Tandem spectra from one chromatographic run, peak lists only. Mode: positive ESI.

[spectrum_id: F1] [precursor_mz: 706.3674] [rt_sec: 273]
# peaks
217.118 100,
120.081 53,
233.165 29,
86.098 22,
218.121 18,
261.160 16,
644.013 14,
376.186 13,
70.066 11,
229.158 9,
574.313 9,
129.104 8,
187.106 7,
201.124 7,
215.140 7,
227.173 7,
693.371 7,
199.106 7

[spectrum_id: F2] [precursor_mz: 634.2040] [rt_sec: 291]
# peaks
536.235 100,
537.237 30,
538.238 13,
554.251 7,
520.269 6,
502.259 5,
120.082 5,
534.217 4,
603.279 4,
632.344 4,
110.072 3,
518.235 3,
86.098 3,
535.217 3,
395.257 3,
540.237 3,
631.340 3,
185.126 3

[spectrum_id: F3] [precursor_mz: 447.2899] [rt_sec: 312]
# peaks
447.293 100,
177.053 3,
159.115 3,
157.101 3

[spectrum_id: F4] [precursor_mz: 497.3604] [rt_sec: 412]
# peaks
497.362 100,
495.310 26,
159.113 9,
457.362 8,
149.131 6,
95.085 6,
439.358 5

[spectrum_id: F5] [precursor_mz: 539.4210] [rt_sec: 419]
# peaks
539.422 100,
521.408 16,
497.361 13,
481.332 8,
522.414 6,
537.375 5,
503.393 4

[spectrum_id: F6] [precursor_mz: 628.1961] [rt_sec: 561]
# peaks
355.070 100,
223.063 47,
299.062 39,
285.009 33,
356.070 32,
371.101 24,
359.029 23,
357.067 16,
225.042 14,
300.063 14,
281.051 12,
224.063 12,
429.089 11,
372.100 9,
286.008 9,
360.029 7,
341.020 7,
266.998 7

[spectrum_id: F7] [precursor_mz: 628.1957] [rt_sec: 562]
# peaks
355.070 100,
223.063 55,
299.062 53,
285.009 35,
356.071 32,
225.042 26,
359.029 23,
371.100 18,
357.067 18,
300.062 14,
281.051 14,
224.064 13,
266.997 11,
372.102 11,
429.090 8,
360.028 8,
167.056 8,
287.008 7

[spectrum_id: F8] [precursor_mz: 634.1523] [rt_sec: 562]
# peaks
634.151 100,
358.070 57,
357.063 40,
356.069 36,
285.013 28,
301.061 28,
225.062 25,
287.008 24,
224.065 21,
355.073 20,
300.066 20,
223.062 19,
359.064 16,
361.024 15,
288.006 12,
359.031 12,
374.096 12,
375.089 12

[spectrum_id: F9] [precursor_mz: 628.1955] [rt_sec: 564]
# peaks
355.069 100,
223.064 50,
299.061 48,
285.009 40,
356.070 34,
359.030 26,
225.042 22,
371.101 21,
357.069 20,
300.062 14,
224.063 13,
281.050 11,
372.100 9,
266.997 8,
286.011 8,
301.061 8,
360.034 7,
429.088 7

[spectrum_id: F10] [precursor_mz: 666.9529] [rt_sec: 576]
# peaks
87.042 100,
203.127 40,
646.422 38,
646.931 36,
226.951 33,
284.812 30

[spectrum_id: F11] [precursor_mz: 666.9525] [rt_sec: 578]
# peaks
87.044 100,
646.423 26,
664.435 23

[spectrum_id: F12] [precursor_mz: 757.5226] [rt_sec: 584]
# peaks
757.521 100,
117.092 8,
186.123 8,
175.133 6,
505.331 5

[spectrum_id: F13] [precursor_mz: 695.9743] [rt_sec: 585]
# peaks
87.044 100,
117.090 28,
203.129 23,
226.949 18,
200.118 17,
145.085 17,
184.888 16

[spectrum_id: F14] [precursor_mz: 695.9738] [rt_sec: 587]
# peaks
87.044 100,
117.091 23,
226.952 18,
417.246 18

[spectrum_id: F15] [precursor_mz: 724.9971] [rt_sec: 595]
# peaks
87.044 100,
704.471 15,
417.241 14,
203.127 12

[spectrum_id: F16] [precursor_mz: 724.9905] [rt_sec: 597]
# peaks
87.043 100,
200.121 30,
117.090 29,
145.085 27,
203.124 24,
261.167 18,
705.480 15,
233.172 14

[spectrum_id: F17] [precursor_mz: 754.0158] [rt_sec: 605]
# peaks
87.045 100,
203.126 26,
200.122 21,
417.247 16,
261.166 14,
204.130 13

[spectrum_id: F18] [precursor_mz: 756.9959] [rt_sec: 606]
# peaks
756.996 100,
87.044 29,
184.888 5,
734.005 4,
203.127 4,
475.288 4

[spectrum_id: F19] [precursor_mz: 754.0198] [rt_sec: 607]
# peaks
87.044 100,
203.126 34,
200.120 23,
261.169 23,
175.131 18,
591.377 17,
417.234 15,
533.331 14

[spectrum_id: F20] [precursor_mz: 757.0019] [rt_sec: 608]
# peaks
756.997 100,
87.044 35,
145.085 6,
203.129 5,
200.122 5

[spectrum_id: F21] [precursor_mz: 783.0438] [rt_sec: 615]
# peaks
87.045 100,
203.127 43,
261.170 19,
175.135 17,
107.969 16,
133.086 16,
117.090 15,
779.518 14,
258.162 14,
319.217 13,
233.178 13,
145.082 12

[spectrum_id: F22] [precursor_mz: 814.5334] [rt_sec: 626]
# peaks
814.535 100,
87.045 15,
203.128 7,
812.053 5,
399.234 4,
812.554 4,
145.085 4,
791.537 4,
200.121 4,
261.170 3

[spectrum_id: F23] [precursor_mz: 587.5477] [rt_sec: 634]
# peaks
587.548 100,
184.890 2

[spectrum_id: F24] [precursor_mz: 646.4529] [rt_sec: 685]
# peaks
90.978 100,
158.966 77,
117.093 55,
389.248 42,
226.953 41,
583.890 38

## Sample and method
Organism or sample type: Mus musculus
Acquired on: maXis
Study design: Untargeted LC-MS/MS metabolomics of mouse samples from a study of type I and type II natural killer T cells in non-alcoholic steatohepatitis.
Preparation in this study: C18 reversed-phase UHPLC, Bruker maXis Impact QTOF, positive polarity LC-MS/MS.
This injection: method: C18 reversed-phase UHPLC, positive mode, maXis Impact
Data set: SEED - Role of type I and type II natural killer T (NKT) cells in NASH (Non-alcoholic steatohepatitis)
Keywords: metabolomics, Non-alcoholic steatohepatitis
Accession: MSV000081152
